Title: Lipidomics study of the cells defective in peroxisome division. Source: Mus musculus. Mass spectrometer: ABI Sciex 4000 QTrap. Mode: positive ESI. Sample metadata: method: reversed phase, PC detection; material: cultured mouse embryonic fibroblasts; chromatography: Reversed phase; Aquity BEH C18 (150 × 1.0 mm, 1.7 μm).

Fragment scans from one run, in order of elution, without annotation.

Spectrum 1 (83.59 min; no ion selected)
m/z 1064.10 (100), m/z 604.10 (67), m/z 874.00 (67), m/z 424.70 (33), m/z 439.00 (33), m/z 480.50 (33), m/z 536.30 (33), m/z 554.90 (33), m/z 593.00 (33), m/z 593.70 (33), m/z 599.90 (33), m/z 604.60 (33), m/z 604.80 (33), m/z 622.70 (33), m/z 716.90 (33), m/z 728.70 (33), m/z 733.40 (33), m/z 787.00 (33)

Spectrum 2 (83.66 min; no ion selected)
m/z 592.60 (100), m/z 604.67 (100), m/z 604.93 (100), m/z 617.70 (100), m/z 674.20 (100), m/z 480.50 (50), m/z 496.00 (50), m/z 555.90 (50), m/z 592.20 (50), m/z 593.80 (50), m/z 594.70 (50), m/z 604.30 (50), m/z 605.90 (50), m/z 606.40 (50), m/z 612.70 (50), m/z 619.10 (50), m/z 640.60 (50), m/z 687.00 (50)

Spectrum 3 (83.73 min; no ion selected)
m/z 1016.90 (100), m/z 467.40 (50), m/z 522.00 (50), m/z 530.80 (50), m/z 572.30 (50), m/z 592.00 (50), m/z 592.20 (50), m/z 593.10 (50), m/z 593.65 (50), m/z 593.90 (50), m/z 604.20 (50), m/z 605.20 (50), m/z 605.60 (50), m/z 606.10 (50), m/z 620.70 (50), m/z 622.60 (50), m/z 646.60 (50), m/z 695.80 (50)

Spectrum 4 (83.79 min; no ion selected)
m/z 578.30 (100), m/z 604.58 (100), m/z 480.50 (50), m/z 547.70 (50), m/z 568.70 (50), m/z 588.40 (50), m/z 591.90 (50), m/z 604.90 (50), m/z 605.20 (50), m/z 608.30 (50), m/z 628.70 (50), m/z 687.60 (50), m/z 763.60 (50), m/z 900.90 (50), m/z 969.50 (50), m/z 981.20 (50), m/z 995.25 (50), m/z 1007.50 (50)

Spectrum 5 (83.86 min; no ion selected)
m/z 604.60 (100), m/z 994.70 (67), m/z 417.60 (33), m/z 446.00 (33), m/z 462.70 (33), m/z 481.00 (33), m/z 489.30 (33), m/z 592.60 (33), m/z 594.80 (33), m/z 604.90 (33), m/z 605.30 (33), m/z 615.20 (33), m/z 616.90 (33), m/z 620.50 (33), m/z 760.90 (33), m/z 761.40 (33), m/z 761.60 (33), m/z 829.90 (33)

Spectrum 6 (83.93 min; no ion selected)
m/z 593.20 (100), m/z 429.80 (50), m/z 592.50 (50), m/z 593.00 (50), m/z 604.20 (50), m/z 604.55 (50), m/z 605.20 (50), m/z 605.40 (50), m/z 606.60 (50), m/z 639.80 (50), m/z 646.20 (50), m/z 712.80 (50), m/z 720.70 (50), m/z 732.60 (50), m/z 749.00 (50), m/z 761.10 (50), m/z 771.90 (50), m/z 876.90 (50)

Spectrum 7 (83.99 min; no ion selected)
m/z 604.80 (100), m/z 734.60 (67), m/z 592.80 (33), m/z 593.50 (33), m/z 604.55 (33), m/z 605.00 (33), m/z 605.70 (33), m/z 634.00 (33), m/z 762.00 (33), m/z 790.10 (33), m/z 816.00 (33), m/z 824.50 (33), m/z 833.10 (33), m/z 874.40 (33), m/z 879.00 (33), m/z 942.10 (33), m/z 969.00 (33), m/z 996.30 (33)

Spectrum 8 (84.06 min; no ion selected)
m/z 586.60 (100), m/z 511.10 (50), m/z 604.70 (50), m/z 1031.00 (50), m/z 592.55 (25), m/z 593.00 (25), m/z 593.20 (25), m/z 604.20 (25), m/z 618.90 (25), m/z 620.30 (25), m/z 693.70 (25), m/z 746.80 (25), m/z 767.50 (25), m/z 772.50 (25), m/z 789.00 (25), m/z 901.30 (25), m/z 968.50 (25), m/z 994.40 (25)

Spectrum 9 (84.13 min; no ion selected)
m/z 606.50 (100), m/z 1092.40 (100), m/z 1141.60 (100), m/z 507.20 (50), m/z 513.60 (50), m/z 536.50 (50), m/z 592.60 (50), m/z 592.80 (50), m/z 593.40 (50), m/z 593.75 (50), m/z 604.10 (50), m/z 604.30 (50), m/z 604.80 (50), m/z 606.80 (50), m/z 634.40 (50), m/z 646.80 (50), m/z 774.80 (50), m/z 789.70 (50)

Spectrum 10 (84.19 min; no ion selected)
m/z 721.30 (100), m/z 1022.90 (100), m/z 1047.00 (100), m/z 480.80 (50), m/z 505.90 (50), m/z 550.70 (50), m/z 554.90 (50), m/z 575.80 (50), m/z 592.40 (50), m/z 593.30 (50), m/z 594.50 (50), m/z 604.30 (50), m/z 604.60 (50), m/z 605.40 (50), m/z 643.90 (50), m/z 746.60 (50), m/z 774.30 (50), m/z 804.70 (50)

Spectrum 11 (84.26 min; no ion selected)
m/z 592.70 (100), m/z 540.10 (33), m/z 597.00 (33), m/z 600.20 (33), m/z 604.50 (33), m/z 604.80 (33), m/z 605.20 (33), m/z 605.50 (33), m/z 718.60 (33), m/z 723.20 (33), m/z 761.80 (33), m/z 902.10 (33), m/z 967.60 (33), m/z 1021.60 (33), m/z 1177.30 (33)

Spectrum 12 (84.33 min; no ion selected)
m/z 604.40 (100), m/z 479.50 (50), m/z 514.80 (50), m/z 523.60 (50), m/z 593.20 (50), m/z 604.70 (50), m/z 605.10 (50), m/z 605.90 (50), m/z 609.50 (50), m/z 647.50 (50), m/z 661.20 (50), m/z 732.70 (50), m/z 875.00 (50), m/z 901.40 (50), m/z 967.20 (50), m/z 968.10 (50), m/z 969.80 (50), m/z 997.40 (50)
